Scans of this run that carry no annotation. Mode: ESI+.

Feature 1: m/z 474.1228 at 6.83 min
[128.9115,358]
[133.0662,324]
[174.1267,520]
[175.1103,547]
[193.1178,391]
[202.1211,999]
[229.0283,378]
[238.1423,830]
[280.1562,317]
[302.1320,884]
[354.2305,574]
[362.1523,648]
[363.1860,391]
[414.2555,864]

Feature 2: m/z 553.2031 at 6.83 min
[107.9649,546]
[167.1059,697]
[173.1335,616]
[174.1274,511]
[176.0684,523]
[244.1308,848]
[263.1960,801]
[313.1780,999]
[314.1770,511]
[330.1659,558]
[342.0865,500]
[511.8157,627]
[550.6453,569]
[551.0891,488]

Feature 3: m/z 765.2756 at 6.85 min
[129.9875,999]
[154.0004,933]
[230.2113,865]
[242.8490,843]
[257.1503,999]
[370.8972,865]
[389.3630,955]
[475.1532,933]
[482.2949,865]
[526.7295,865]
[537.4078,910]
[547.7415,865]
[551.6659,933]
[591.1193,910]

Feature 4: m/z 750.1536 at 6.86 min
[106.9564,185]
[249.2583,172]
[457.3149,198]
[571.7694,185]
[677.3303,256]
[694.3679,168]
[695.3480,161]
[696.3422,178]
[709.3851,999]
[710.3861,390]
[711.3726,767]
[711.4614,172]
[712.3662,178]
[712.4047,192]

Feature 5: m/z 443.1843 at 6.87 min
[107.9735,701]
[157.0956,613]
[166.0890,771]
[209.0969,578]
[224.8821,631]
[249.0381,771]
[260.9653,718]
[328.0760,999]
[340.2822,754]
[350.1481,631]
[375.3063,613]
[388.1695,578]
[425.3215,631]
[441.2043,578]

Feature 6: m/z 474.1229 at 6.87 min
[143.0791,446]
[145.9021,454]
[147.1115,495]
[175.1095,355]
[200.8565,355]
[202.1188,999]
[203.1280,363]
[238.0251,330]
[272.1493,438]
[302.1347,429]
[343.1335,330]
[411.2945,388]
[414.2538,537]
[415.2678,487]

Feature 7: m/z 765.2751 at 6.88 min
[155.0468,694]
[211.0412,541]
[242.9294,564]
[243.9479,517]
[265.9629,517]
[273.1978,494]
[298.8265,670]
[307.1896,576]
[343.1225,623]
[371.3607,670]
[385.1833,999]
[415.1786,635]
[434.2628,600]
[474.7362,541]

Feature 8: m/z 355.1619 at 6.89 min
[105.0686,622]
[113.0761,393]
[123.1139,115]
[133.0660,115]
[167.0542,835]
[182.1302,999]
[189.0138,573]
[221.1837,278]
[232.2015,573]
[247.2001,803]
[297.2826,508]
[299.9067,753]
[353.2448,557]

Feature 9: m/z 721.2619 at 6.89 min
[107.9627,597]
[226.9544,803]
[301.1384,556]
[320.8546,422]
[335.2260,433]
[347.2553,433]
[385.1755,999]
[407.9054,422]
[443.2996,556]
[547.1008,453]
[649.9654,422]
[671.4308,494]
[712.9398,515]
[717.0643,453]

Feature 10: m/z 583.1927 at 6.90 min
[142.9358,706]
[170.9612,792]
[179.1077,999]
[215.1223,741]
[241.9523,741]
[280.1454,775]
[290.1639,792]
[347.1404,775]
[443.2912,741]
[517.8709,861]
[522.8013,930]
[528.9996,895]
[576.5787,999]
[581.3522,930]

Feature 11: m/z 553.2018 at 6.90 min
[127.0335,484]
[133.9745,371]
[153.0995,360]
[204.9610,402]
[219.1490,443]
[220.0013,350]
[259.0003,433]
[273.1474,484]
[313.1771,999]
[314.1820,381]
[315.1970,443]
[461.4762,422]
[490.2804,371]
[509.9166,463]

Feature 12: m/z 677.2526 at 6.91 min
[184.8926,999]
[339.1628,512]
[356.2369,524]
[361.2581,548]
[422.3460,524]
[430.8057,536]
[471.2639,548]
[528.3874,536]
[586.4716,621]
[599.2798,536]
[626.6160,585]
[674.3795,804]
[674.4238,573]
[675.6335,548]

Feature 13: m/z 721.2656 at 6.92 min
[260.0108,732]
[277.1161,699]
[285.8243,633]
[290.1238,866]
[311.2524,683]
[348.8118,832]
[372.1660,666]
[400.8104,649]
[435.0172,699]
[521.2835,966]
[557.8098,666]
[583.3788,999]
[608.2685,716]
[718.1480,683]

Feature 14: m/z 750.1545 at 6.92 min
[312.2527,225]
[362.9776,140]
[385.1905,166]
[399.2221,157]
[489.1823,149]
[531.8976,140]
[694.3438,194]
[695.3251,180]
[709.3773,999]
[709.4470,168]
[710.3832,514]
[711.3758,642]
[712.3849,457]
[713.4057,208]

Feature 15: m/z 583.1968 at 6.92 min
[106.9499,626]
[109.0971,641]
[129.9917,700]
[171.1125,716]
[231.1780,626]
[237.0738,656]
[282.2720,760]
[293.1795,730]
[303.1664,999]
[312.2610,671]
[389.2519,641]
[397.0894,656]
[522.2974,596]
[581.3243,626]

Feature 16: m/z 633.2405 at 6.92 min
[104.8750,721]
[130.9648,999]
[198.0090,684]
[214.9651,647]
[226.9608,684]
[244.0999,851]
[296.9504,684]
[336.8246,906]
[353.2642,758]
[357.2293,647]
[369.1236,925]
[372.1698,666]
[402.9290,703]
[569.8657,721]

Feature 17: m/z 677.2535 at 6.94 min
[130.9922,690]
[158.9594,914]
[232.1021,704]
[314.1810,690]
[333.0659,619]
[371.1727,718]
[390.7734,647]
[424.1727,859]
[442.2288,859]
[505.7827,647]
[612.0300,704]
[614.3436,999]
[642.8981,605]
[673.5541,633]

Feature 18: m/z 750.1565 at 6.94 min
[315.0565,118]
[325.2771,127]
[474.3023,136]
[632.4216,148]
[655.3214,127]
[670.0874,121]
[693.3422,228]
[694.3654,212]
[709.3755,999]
[710.3825,465]
[711.3732,550]
[712.3515,199]
[712.3888,248]
[713.3724,179]

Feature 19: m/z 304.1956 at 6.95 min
[117.9598,333]
[155.0863,458]
[212.2406,999]
[244.0970,177]
[263.8377,354]

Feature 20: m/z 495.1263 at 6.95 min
[128.0837,401]
[153.0556,392]
[181.0820,383]
[185.0776,401]
[213.1483,411]
[307.2104,532]
[308.1075,411]
[339.3391,411]
[371.1687,373]
[433.2466,411]
[437.2161,401]
[462.2261,401]
[492.3464,373]
[493.2862,999]

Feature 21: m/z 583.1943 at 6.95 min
[133.0825,530]
[158.9622,543]
[206.0915,518]
[211.1009,888]
[214.1053,518]
[256.1009,506]
[262.8655,530]
[272.1689,530]
[327.1931,604]
[361.1942,654]
[370.9344,555]
[427.2402,543]
[484.8762,543]
[581.3821,999]

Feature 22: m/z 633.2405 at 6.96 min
[152.0674,999]
[157.0980,816]
[226.9570,916]
[256.0659,749]
[291.1624,749]
[336.1533,883]
[346.2410,733]
[360.8993,966]
[393.2324,783]
[435.4247,816]
[468.7230,933]
[536.3417,883]
[566.0529,783]
[609.1924,816]

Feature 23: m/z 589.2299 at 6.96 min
[170.8239,530]
[195.1017,592]
[254.1998,654]
[282.2690,999]
[305.1418,518]
[315.1132,530]
[319.0009,580]
[328.2561,641]
[346.1669,740]
[493.4910,555]
[503.2570,604]
[561.3888,543]
[582.8582,678]
[585.5521,604]

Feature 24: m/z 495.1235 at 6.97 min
[105.0709,598]
[139.0752,566]
[158.9701,525]
[161.0213,505]
[161.0566,999]
[179.0748,515]
[199.0833,566]
[207.0602,690]
[214.1170,525]
[225.0694,731]
[403.2292,587]
[437.2415,556]
[493.2724,690]
[493.3041,690]

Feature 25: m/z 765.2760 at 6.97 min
[190.0858,999]
[218.9229,872]
[288.9185,762]
[317.0948,799]
[351.0237,781]
[354.3241,854]
[377.2867,799]
[481.3242,762]
[486.3632,781]
[495.0397,944]
[628.5314,890]
[638.4147,908]
[711.3752,908]
[760.4910,908]

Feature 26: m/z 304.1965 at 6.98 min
[194.1105,583]
[194.1632,999]
[212.2266,853]
[213.2384,895]

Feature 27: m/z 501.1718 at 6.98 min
[165.0927,685]
[172.0617,925]
[180.1753,740]
[184.8917,814]
[215.1025,870]
[226.9641,999]
[293.1662,666]
[309.2161,980]
[323.2200,648]
[420.2876,962]
[433.2097,851]
[443.3178,870]
[464.4626,648]
[482.4645,777]

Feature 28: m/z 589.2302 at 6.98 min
[145.0501,680]
[151.0704,652]
[153.1027,652]
[159.1104,652]
[184.8954,680]
[205.2185,637]
[238.1145,637]
[371.2270,666]
[385.1870,796]
[393.2146,999]
[458.3072,883]
[487.3346,710]
[501.0681,666]
[545.0525,710]

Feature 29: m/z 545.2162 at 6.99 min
[125.0789,687]
[161.8434,895]
[238.9568,770]
[281.8784,728]
[324.0871,916]
[350.1821,770]
[405.1866,770]
[414.2834,999]
[431.2740,791]
[435.0559,832]
[453.0771,707]
[477.9121,853]
[512.1193,791]
[541.4110,936]

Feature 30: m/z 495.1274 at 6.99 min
[121.0671,300]
[134.0673,293]
[139.0723,300]
[161.0594,579]
[185.0775,999]
[186.0847,300]
[207.0531,333]
[220.9270,300]
[225.0785,793]
[230.0997,306]
[323.1562,360]
[410.2704,306]
[435.2865,613]
[493.2752,466]

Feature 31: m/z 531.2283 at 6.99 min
[105.0059,983]
[115.0172,628]
[116.1105,773]
[119.0868,596]
[143.0174,902]
[154.1215,806]
[181.0529,838]
[219.1795,677]
[273.2014,790]
[276.8221,661]
[282.8483,709]
[291.1935,790]
[385.1721,999]
[529.3791,806]

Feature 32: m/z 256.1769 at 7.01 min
[98.9744,646]
[102.0914,294]
[114.0862,666]
[116.0461,725]
[130.1191,861]
[133.1768,98]
[149.9470,861]
[157.0856,999]
[158.0825,822]
[171.0946,705]
[211.1222,822]
[213.1310,666]
[240.9852,764]

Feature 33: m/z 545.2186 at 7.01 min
[124.0769,788]
[239.0980,788]
[249.9247,788]
[277.2260,961]
[318.1130,999]
[326.8803,845]
[421.1819,942]
[438.1495,942]
[449.3773,826]
[461.7132,942]
[468.4218,788]
[479.8890,807]
[490.8465,864]
[543.3665,904]

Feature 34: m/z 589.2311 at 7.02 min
[150.1470,865]
[151.0800,826]
[277.0471,903]
[291.1728,999]
[294.1862,749]
[333.2639,749]
[337.0993,979]
[345.2235,922]
[374.2237,768]
[407.2400,788]
[441.3215,768]
[477.1548,826]
[586.8439,865]
[587.3358,788]

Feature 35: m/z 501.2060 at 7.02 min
[120.8853,676]
[137.1310,768]
[151.0745,676]
[165.0577,799]
[171.1467,845]
[184.8864,999]
[211.0846,861]
[220.9212,676]
[236.2475,938]
[305.1514,768]
[371.2189,691]
[392.8657,784]
[446.3279,768]
[452.3102,722]

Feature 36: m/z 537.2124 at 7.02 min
[158.9676,728]
[160.1185,791]
[190.1167,957]
[196.1011,707]
[261.0136,999]
[282.1422,791]
[286.1311,791]
[320.2002,791]
[325.2563,832]
[358.1221,915]
[364.2763,687]
[369.2179,832]
[535.2696,791]
[535.3315,811]

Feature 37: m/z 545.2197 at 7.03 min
[121.0820,999]
[167.0674,819]
[177.8980,699]
[197.0969,679]
[265.1515,779]
[349.1983,939]
[350.1697,819]
[379.8846,939]
[418.2289,699]
[424.9677,699]
[499.4059,779]
[525.3035,739]
[542.5026,939]
[543.3837,939]

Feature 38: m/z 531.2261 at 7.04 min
[104.9995,999]
[106.9972,598]
[123.1119,412]
[191.0719,443]
[193.1270,474]
[232.0685,546]
[247.1691,412]
[254.9488,443]
[291.2027,474]
[334.1120,556]
[343.2065,566]
[345.1487,433]
[452.0340,463]
[489.3937,494]

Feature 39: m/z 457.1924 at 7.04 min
[152.1481,594]
[180.1670,637]
[196.9656,623]
[248.1715,579]
[252.8810,507]
[261.1223,999]
[277.9217,695]
[285.9319,377]
[313.2570,652]
[398.2164,521]
[411.0797,449]
[455.2557,478]
[455.3061,492]
[455.3406,550]

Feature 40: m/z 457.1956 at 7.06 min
[103.8501,716]
[105.0686,792]
[163.1416,679]
[191.0662,830]
[201.7991,773]
[273.2462,698]
[297.8217,792]
[336.2399,943]
[354.3568,698]
[383.9448,736]
[394.9263,849]
[426.3510,962]
[452.7616,736]
[455.3231,999]

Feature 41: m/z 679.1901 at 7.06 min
[129.9892,403]
[219.1708,537]
[221.7939,410]
[268.1444,425]
[323.1797,410]
[328.1722,433]
[337.1665,395]
[370.1676,507]
[401.2308,388]
[459.5078,395]
[495.3439,388]
[587.1890,403]
[669.8435,425]
[677.4797,999]

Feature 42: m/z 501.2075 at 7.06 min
[97.0980,731]
[105.0706,642]
[122.0892,642]
[133.0913,910]
[149.0947,660]
[151.0697,803]
[167.0725,642]
[168.0410,624]
[169.0435,642]
[287.1410,785]
[301.2076,660]
[323.2298,749]
[443.2872,999]
[453.4098,839]

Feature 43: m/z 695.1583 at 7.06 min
[115.1128,634]
[152.1946,634]
[233.1671,634]
[301.1243,607]
[311.3025,675]
[332.8181,770]
[336.2545,702]
[371.1524,648]
[441.2572,634]
[536.2848,662]
[691.4419,999]
[692.4691,864]
[692.8889,864]
[693.3814,634]

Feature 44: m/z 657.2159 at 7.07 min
[107.0500,300]
[149.0588,287]
[161.0797,195]
[163.1109,735]
[219.1733,457]
[220.1760,179]
[267.1207,999]
[268.1270,180]
[323.1836,932]
[324.1866,146]
[415.1741,455]
[433.1892,149]
[471.2335,335]
[527.2985,210]

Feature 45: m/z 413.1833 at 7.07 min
[120.0417,928]
[122.1112,838]
[177.1262,660]
[195.8330,999]
[200.0443,607]
[217.0973,749]
[224.1209,553]
[279.1836,571]
[280.9122,856]
[291.0631,571]
[297.2861,749]
[305.0679,714]
[307.0177,785]
[313.1967,642]

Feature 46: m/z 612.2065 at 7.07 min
[122.1640,510]
[167.0491,458]
[195.0900,458]
[228.0833,999]
[263.8015,448]
[282.2782,541]
[284.2613,510]
[314.1767,489]
[348.2539,448]
[361.3181,479]
[390.2021,593]
[445.2883,541]
[526.8322,458]
[610.5178,614]

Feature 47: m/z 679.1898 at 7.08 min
[166.9417,528]
[219.1692,999]
[238.9103,405]
[337.8195,405]
[402.2388,575]
[429.3123,509]
[445.8401,490]
[492.2717,490]
[499.5182,434]
[506.8131,415]
[672.5115,415]
[677.3696,462]
[677.4625,415]
[677.5004,811]

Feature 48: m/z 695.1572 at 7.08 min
[148.9616,809]
[184.8809,872]
[216.9267,825]
[225.9578,714]
[309.1042,920]
[311.2914,729]
[311.3135,682]
[388.2322,761]
[493.2702,666]
[584.3489,745]
[603.3707,666]
[691.4608,999]
[692.4557,682]
[693.4547,729]

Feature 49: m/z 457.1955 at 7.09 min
[101.9125,719]
[116.9935,508]
[126.1562,385]
[133.0619,631]
[133.1010,719]
[166.9417,508]
[184.8999,999]
[189.9926,438]
[248.2911,754]
[263.2175,613]
[286.1378,666]
[332.0063,561]
[365.1314,613]
[431.9556,631]

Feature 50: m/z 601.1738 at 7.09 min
[106.9810,398]
[116.0804,390]
[118.0940,430]
[163.1134,999]
[228.0930,382]
[251.0902,406]
[263.1239,471]
[264.1224,390]
[279.0852,390]
[323.1848,658]
[332.3727,455]
[385.1698,471]
[389.2432,512]
[447.2926,471]

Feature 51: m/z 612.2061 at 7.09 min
[107.9714,793]
[145.0955,689]
[228.1291,723]
[231.0029,723]
[270.9457,793]
[280.2664,758]
[313.1978,999]
[330.1666,741]
[402.9776,758]
[494.3803,741]
[504.2920,723]
[505.3490,741]
[577.1830,758]
[609.3878,723]

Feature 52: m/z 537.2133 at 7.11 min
[139.0445,396]
[185.0898,351]
[213.0763,459]
[244.9848,342]
[299.1164,387]
[300.3741,441]
[311.2854,342]
[364.2468,423]
[373.1627,333]
[420.2399,324]
[423.2196,369]
[530.3221,612]
[534.3441,999]
[535.3526,783]

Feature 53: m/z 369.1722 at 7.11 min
[111.0814,999]
[156.9738,810]
[221.1022,509]
[247.7339,207]
[283.2706,490]
[324.3291,584]
[347.1389,452]
[353.3518,735]

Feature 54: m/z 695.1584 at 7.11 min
[153.0537,389]
[270.9628,451]
[297.7101,451]
[311.2919,999]
[313.3113,389]
[342.2612,469]
[364.8777,407]
[379.8282,389]
[382.3304,416]
[397.2300,407]
[483.8441,442]
[563.2874,398]
[691.4684,548]
[693.4554,734]

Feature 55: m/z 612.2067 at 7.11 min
[172.0126,709]
[182.0884,902]
[184.8868,725]
[211.1082,676]
[227.0908,741]
[231.1185,999]
[255.1566,709]
[277.0378,741]
[341.2016,950]
[400.9666,725]
[463.3109,693]
[476.2434,773]
[528.2296,725]
[545.2855,789]

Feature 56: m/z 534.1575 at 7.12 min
[99.1192,616]
[105.9401,436]
[115.0601,436]
[123.0094,585]
[131.0770,425]
[222.1096,542]
[264.1199,531]
[329.2459,786]
[407.1968,489]
[423.2237,531]
[437.1888,478]
[478.2822,425]
[479.2974,468]
[531.3951,999]

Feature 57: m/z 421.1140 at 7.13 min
[135.8891,417]
[153.0541,670]
[154.0554,999]
[159.9723,604]
[171.0632,658]
[181.1061,417]
[207.1414,615]
[225.0969,527]
[309.1313,867]
[310.1266,428]
[321.1515,472]
[321.7974,472]
[340.3444,461]
[355.2687,439]

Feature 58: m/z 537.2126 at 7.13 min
[107.0015,506]
[184.8970,999]
[197.0916,530]
[319.2497,629]
[387.2013,567]
[422.1993,530]
[423.2018,555]
[423.2386,493]
[425.2391,592]
[431.1202,456]
[454.1063,481]
[467.3063,580]
[478.2692,530]
[535.3929,592]

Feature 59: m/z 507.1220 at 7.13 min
[133.0651,405]
[151.0747,803]
[161.0945,180]
[179.0692,816]
[180.0737,183]
[197.0799,999]
[198.0855,180]
[237.1108,177]
[240.0929,174]
[335.1475,240]
[395.1656,262]
[447.2692,376]
[448.2722,247]
[505.3282,193]

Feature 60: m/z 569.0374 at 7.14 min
[135.0043,867]
[146.9617,792]
[158.9645,698]
[173.0746,905]
[178.1665,717]
[221.1044,848]
[231.0966,924]
[246.1942,867]
[271.1191,698]
[309.8323,905]
[354.2491,999]
[421.2632,830]
[497.0121,735]
[554.5951,886]

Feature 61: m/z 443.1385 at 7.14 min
[95.1236,462]
[118.0680,320]
[123.1187,500]
[159.1125,302]
[205.0100,405]
[247.1539,415]
[248.0778,330]
[279.1544,302]
[280.0996,368]
[366.2502,358]
[385.1596,565]
[419.1091,519]
[441.3216,999]
[441.3587,490]

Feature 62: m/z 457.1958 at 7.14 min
[129.9828,754]
[135.1223,929]
[163.0226,736]
[177.1690,771]
[184.8835,789]
[185.0974,648]
[195.0961,771]
[203.1165,771]
[206.9982,631]
[210.1226,946]
[218.1137,736]
[237.1721,736]
[302.1556,999]
[313.1236,806]

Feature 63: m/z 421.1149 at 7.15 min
[99.0453,149]
[105.0726,127]
[108.9597,130]
[153.0540,999]
[154.0552,165]
[155.0648,132]
[162.0984,127]
[171.1369,200]
[197.0072,127]
[288.1333,135]
[305.1590,135]
[309.1277,416]
[310.1247,130]
[366.1805,130]

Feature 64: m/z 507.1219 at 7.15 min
[105.0680,348]
[131.0989,189]
[133.0613,280]
[151.0732,594]
[161.0561,303]
[179.0689,999]
[197.0782,681]
[263.1391,193]
[335.1472,212]
[395.1645,530]
[396.3077,254]
[447.2741,571]
[448.2686,462]
[505.3254,322]

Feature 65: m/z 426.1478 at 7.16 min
[154.0219,525]
[161.0965,549]
[165.0896,562]
[167.0645,525]
[181.1110,500]
[184.8884,924]
[235.8766,725]
[256.8428,612]
[306.8712,674]
[311.2899,999]
[343.2281,587]
[397.7155,600]
[424.4743,612]
[424.4983,637]

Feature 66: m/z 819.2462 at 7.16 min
[120.8870,232]
[131.0989,228]
[153.0556,192]
[189.0987,196]
[249.1095,212]
[288.3022,184]
[380.8311,196]
[388.4779,277]
[414.7635,196]
[421.2543,999]
[422.2617,285]
[425.2871,179]
[506.3096,200]
[537.3998,208]

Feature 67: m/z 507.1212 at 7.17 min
[133.0639,558]
[151.0713,915]
[153.0947,599]
[176.7821,558]
[179.0708,999]
[181.1138,641]
[197.0717,747]
[236.1154,831]
[379.3066,494]
[389.2579,694]
[391.2332,568]
[450.2921,515]
[504.3345,978]
[505.3247,789]

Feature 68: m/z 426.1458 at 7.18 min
[97.0608,558]
[126.0665,661]
[154.0641,808]
[173.0627,617]
[173.1020,661]
[179.0706,588]
[235.1713,602]
[281.0859,588]
[311.2522,617]
[311.2768,676]
[330.2490,661]
[343.1216,691]
[356.3268,676]
[409.3905,999]

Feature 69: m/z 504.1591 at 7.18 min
[109.0845,385]
[169.0834,364]
[178.9800,378]
[179.0699,614]
[197.0800,578]
[276.1129,385]
[335.1644,350]
[392.2040,514]
[447.2720,428]
[449.2791,364]
[463.1794,464]
[501.3737,999]
[502.3159,500]
[502.3785,549]

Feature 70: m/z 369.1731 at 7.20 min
[146.9854,481]
[164.9213,481]
[172.9740,518]
[184.8862,555]
[185.1407,574]
[187.0957,463]
[233.0583,740]
[242.9975,777]
[265.0968,574]
[301.1325,666]
[324.1725,833]
[325.3310,999]
[345.2343,592]
[354.7213,759]

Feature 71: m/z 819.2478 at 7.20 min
[125.0631,31]
[153.0529,116]
[154.0630,41]
[171.0664,60]
[227.1240,68]
[306.9137,36]
[361.2378,79]
[362.2491,40]
[405.1258,34]
[411.9404,33]
[421.2539,999]
[422.2563,144]
[423.2574,71]
[537.4001,34]

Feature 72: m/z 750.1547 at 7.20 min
[315.0602,66]
[331.1446,67]
[421.2526,88]
[633.4359,71]
[655.3145,136]
[693.3414,304]
[693.3493,95]
[694.3487,137]
[695.3369,90]
[709.3791,999]
[710.3790,621]
[711.3781,563]
[712.3804,257]
[713.3890,68]

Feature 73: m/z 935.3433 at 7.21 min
[153.0555,88]
[171.0602,119]
[250.1070,66]
[311.1194,92]
[318.0205,80]
[361.2273,66]
[361.2531,74]
[381.2869,70]
[421.0877,66]
[421.2543,999]
[422.2578,353]
[534.3292,66]
[537.3914,95]
[538.4043,102]

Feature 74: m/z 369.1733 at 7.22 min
[107.0880,758]
[117.0666,851]
[165.0823,370]
[167.1036,592]
[172.9975,611]
[178.9883,685]
[184.1103,907]
[222.0762,536]
[243.1929,999]
[324.3338,814]
[325.3272,444]
[353.8221,592]
[366.2348,222]

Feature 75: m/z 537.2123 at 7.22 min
[124.9362,494]
[156.0694,564]
[158.9669,552]
[186.0842,482]
[208.1308,482]
[251.9832,494]
[345.7003,623]
[422.5100,505]
[423.2024,517]
[424.2218,611]
[426.2205,623]
[461.2431,552]
[535.3177,999]
[535.3693,517]

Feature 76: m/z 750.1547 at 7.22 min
[210.7953,49]
[278.7289,53]
[421.2488,67]
[487.1885,68]
[521.2265,63]
[523.2067,50]
[653.3323,60]
[693.3482,146]
[694.3512,148]
[709.3804,999]
[709.7673,52]
[710.3798,409]
[711.3779,610]
[712.3796,176]

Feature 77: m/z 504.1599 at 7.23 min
[110.9762,394]
[121.1063,447]
[135.0806,598]
[151.0701,416]
[162.1255,522]
[179.0688,999]
[184.8834,590]
[197.0801,991]
[218.1136,394]
[226.1402,401]
[236.1242,916]
[390.1867,462]
[444.3029,749]
[502.3047,659]

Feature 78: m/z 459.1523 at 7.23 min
[151.0652,398]
[184.8834,456]
[211.1190,495]
[213.0204,116]
[253.8856,436]
[281.0497,155]
[326.3296,272]
[339.3156,359]
[353.3393,378]
[387.1894,301]
[399.1906,349]
[410.1123,320]
[456.3398,330]
[457.3461,999]

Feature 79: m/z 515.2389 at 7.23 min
[104.9974,661]
[115.0204,676]
[139.0745,690]
[143.0147,705]
[156.9283,690]
[158.9642,676]
[161.0600,999]
[167.0701,676]
[181.0426,749]
[235.0601,852]
[418.0950,676]
[491.6620,837]
[513.3890,896]
[513.4280,690]

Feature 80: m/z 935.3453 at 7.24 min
[131.9735,230]
[153.0999,216]
[184.8889,258]
[254.9523,235]
[286.8685,230]
[309.1287,253]
[371.1648,225]
[390.1362,267]
[418.2895,220]
[421.2529,999]
[422.2581,478]
[535.3221,394]
[537.4014,506]
[738.7866,235]

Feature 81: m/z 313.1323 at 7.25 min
[98.0989,97]
[99.0434,999]
[100.0462,61]
[109.0252,125]
[125.1185,150]
[127.0392,447]
[128.0497,155]
[183.0987,97]
[184.8859,99]
[201.0789,76]
[283.1352,99]

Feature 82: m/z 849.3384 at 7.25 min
[199.1925,31]
[326.2824,28]
[335.2154,58]
[335.7878,26]
[345.8701,30]
[438.2525,35]
[495.3266,28]
[520.7108,29]
[537.2121,45]
[537.3917,999]
[537.4868,28]
[538.3975,420]
[539.3945,178]
[540.3952,37]

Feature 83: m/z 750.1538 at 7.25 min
[331.1431,80]
[387.1917,61]
[387.2247,73]
[521.2103,61]
[632.4384,60]
[693.3463,223]
[694.3468,134]
[695.3323,176]
[696.3475,63]
[709.3765,999]
[710.3744,471]
[711.3774,707]
[712.3795,306]
[713.3809,98]

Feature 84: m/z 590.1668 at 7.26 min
[105.0666,411]
[217.1115,437]
[218.1457,453]
[232.1336,906]
[234.1530,520]
[298.1552,445]
[299.0598,411]
[303.1280,520]
[305.1843,487]
[327.1638,453]
[333.1416,420]
[475.2816,705]
[530.3488,999]
[532.3452,470]

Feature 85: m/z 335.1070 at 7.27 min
[116.9891,184]
[122.0170,173]
[124.0369,138]
[143.8896,211]
[149.0198,138]
[168.0259,999]
[191.1189,204]
[195.0832,215]
[195.1656,184]
[223.0858,135]
[224.1315,154]
[225.0957,204]
[238.1662,161]
[267.1260,242]

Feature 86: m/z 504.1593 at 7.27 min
[163.1125,509]
[190.1218,500]
[208.1344,477]
[216.0993,232]
[236.1230,999]
[247.0858,353]
[254.1376,293]
[305.1690,274]
[332.1784,554]
[333.1865,216]
[390.1858,213]
[392.2007,449]
[444.3025,741]
[501.3732,344]

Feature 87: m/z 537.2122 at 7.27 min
[177.0895,869]
[219.1466,558]
[227.1230,610]
[239.1316,532]
[240.8089,571]
[400.1933,506]
[419.2884,558]
[463.2793,532]
[477.3161,558]
[499.2865,675]
[509.4463,623]
[534.6558,610]
[535.3154,999]
[535.3758,675]

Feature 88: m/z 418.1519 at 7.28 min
[95.0868,315]
[153.0557,335]
[178.1266,275]
[184.8943,349]
[206.1143,308]
[245.1242,261]
[249.1196,248]
[271.1093,255]
[301.1255,302]
[306.1645,999]
[307.1702,275]
[309.1435,268]
[311.1088,308]
[416.2902,329]

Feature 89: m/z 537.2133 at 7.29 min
[117.0687,647]
[165.0721,647]
[168.0775,746]
[221.0392,605]
[286.1476,591]
[354.8410,704]
[365.1082,619]
[365.1919,999]
[425.2042,704]
[471.2598,690]
[472.3103,605]
[478.3505,633]
[505.3082,704]
[513.2897,830]

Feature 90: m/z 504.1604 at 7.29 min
[163.1117,326]
[190.1211,999]
[208.1317,289]
[218.1172,326]
[236.1300,840]
[237.1301,263]
[305.1640,488]
[332.1893,414]
[392.2034,400]
[444.3095,481]
[445.3068,244]
[462.3115,278]
[501.3712,303]
[502.3838,226]

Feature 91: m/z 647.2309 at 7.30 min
[137.0104,270]
[147.1113,294]
[177.0948,380]
[221.0718,282]
[292.8560,282]
[315.1589,276]
[326.2145,325]
[335.2174,999]
[348.1766,564]
[353.1896,276]
[388.3063,325]
[602.7102,276]
[613.8480,319]
[643.6903,276]

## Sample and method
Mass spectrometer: maXis
Study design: Spectral library of NIH Natural Product Library compounds, each acquired as a single pure compound at 10 µM in methanol by LC-MS/MS. There is no biological comparison; the runs serve as reference spectra.
Sample: material: natural product library compound MLS001158244; run type: standard; method: Bruker maXis qTOF, positive ESI, C18 reversed phase LC-MS/MS
Study: NIH Natural Products Library
Accession: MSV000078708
